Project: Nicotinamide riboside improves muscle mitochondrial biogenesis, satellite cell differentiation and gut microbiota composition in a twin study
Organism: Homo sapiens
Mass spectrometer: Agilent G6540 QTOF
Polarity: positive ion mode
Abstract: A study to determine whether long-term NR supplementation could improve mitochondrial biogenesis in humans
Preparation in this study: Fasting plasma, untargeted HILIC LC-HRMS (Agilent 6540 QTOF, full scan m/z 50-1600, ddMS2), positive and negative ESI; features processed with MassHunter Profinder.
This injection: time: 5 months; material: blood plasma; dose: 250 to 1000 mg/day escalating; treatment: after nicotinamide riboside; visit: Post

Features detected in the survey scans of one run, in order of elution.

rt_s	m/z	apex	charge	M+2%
33	825.414	9.0e2	-	-
33	1026.512	8.1e2	1	-
33	861.424	7.2e2	-	-
33	337.145	6.7e2	-	-
33	585.473	6.5e2	-	-
33	256.264	6.4e2	-	-
33	677.301	1.5e3	-	-
33	1158.585	1.4e3	1	-
33	537.536	1.4e3	-	-
33	428.337	1.3e3	-	-
33	1056.522	1.3e3	-	-
33	1100.546	9.6e2	-	-
33	821.412	9.4e2	-	-
33	1144.569	9.4e2	-	-
33	854.430	9.4e2	-	-
33	1156.574	8.6e2	-	-
33	240.197	8.5e2	-	-
33	984.494	7.6e2	-	-
33	819.407	7.4e2	-	-
33	804.410	7.3e2	-	-
33	1041.518	6.8e2	-	-
33	738.358	6.6e2	-	-
34	607.294	1.8e3	-	-
34	230.248	1.6e3	-	-
34	170.119	1.4e3	-	-
34	842.410	1.4e3	-	-
34	986.511	1.2e3	-	-
34	890.453	7.4e2	-	-
34	1230.614	7.3e2	-	-
34	798.408	7.1e2	-	-
34	862.431	7.1e2	-	-
34	234.222	7.0e2	-	-
34	152.071	6.7e2	-	-
34	955.981	6.6e2	2	-
34	125.071	6.5e2	-	-
34	1274.639	5.8e2	-	-
34	949.466	5.4e2	-	-
34	1084.526	5.4e2	-	-
35	226.159	1.8e3	-	-
35	597.361	1.2e3	-	-
35	162.128	1.2e3	-	-
35	737.363	1.0e3	-	-
35	1288.652	9.9e2	-	-
35	356.192	9.6e2	-	-
35	216.160	9.3e2	-	-
35	468.246	8.2e2	-	-
35	243.208	7.9e2	-	-
35	478.198	1.9e3	-	-
35	97.065	1.6e3	-	-
35	312.160	9.7e2	-	-
35	155.118	8.9e2	-	-
35	381.340	7.3e2	-	-
36	615.246	2.0e3	-	-
36	582.246	1.6e3	-	-
36	451.427	1.4e3	-	-
36	869.435	8.1e2	-	-
36	565.567	6.9e2	-	-
36	157.134	6.9e2	-	-
36	1102.543	6.8e2	-	-
36	283.176	6.7e2	-	-
36	900.446	6.6e2	-	-
36	867.424	6.1e2	-	-
36	1418.708	6.0e2	-	-
36	137.071	5.5e2	-	-
36	1044.526	5.2e2	-	-
36	1404.696	4.5e2	-	-
37	391.283	1.1e3	-	-
37	453.396	1.1e3	-	-
37	331.130	1.0e3	-	-
37	1032.520	9.6e2	-	-
37	998.492	7.5e2	-	-
37	213.142	7.2e2	-	-
37	868.430	6.7e2	-	-
37	181.096	5.9e2	-	-
37	1065.531	3.8e2	-	-
37	212.144	1.6e3	-	-
37	182.191	1.5e3	-	-
37	140.107	1.4e3	-	-
37	285.123	1.1e3	-	-
37	629.503	4.1e2	-	-
38	110.060	1.4e3	-	-
38	182.154	1.2e3	-	-
38	122.055	9.3e2	-	-
38	999.503	9.1e2	-	-
38	1064.539	6.8e2	2	-
38	185.128	6.3e2	-	-
38	702.534	6.0e2	-	-
38	647.235	1.5e3	-	-
38	105.954	1.3e3	-	-
38	369.348	8.4e2	-	-
38	498.404	5.2e2	-	-
39	902.699	2.2e3	-	-
39	178.159	1.7e3	-	-
39	285.298	1.1e3	-	-
39	172.133	8.4e2	-	-
39	154.087	7.4e2	-	-
39	1129.558	5.8e2	-	-
39	1272.621	4.9e2	-	-
40	798.399	5.6e2	-	-
40	1582.170	1.7e3	-	-
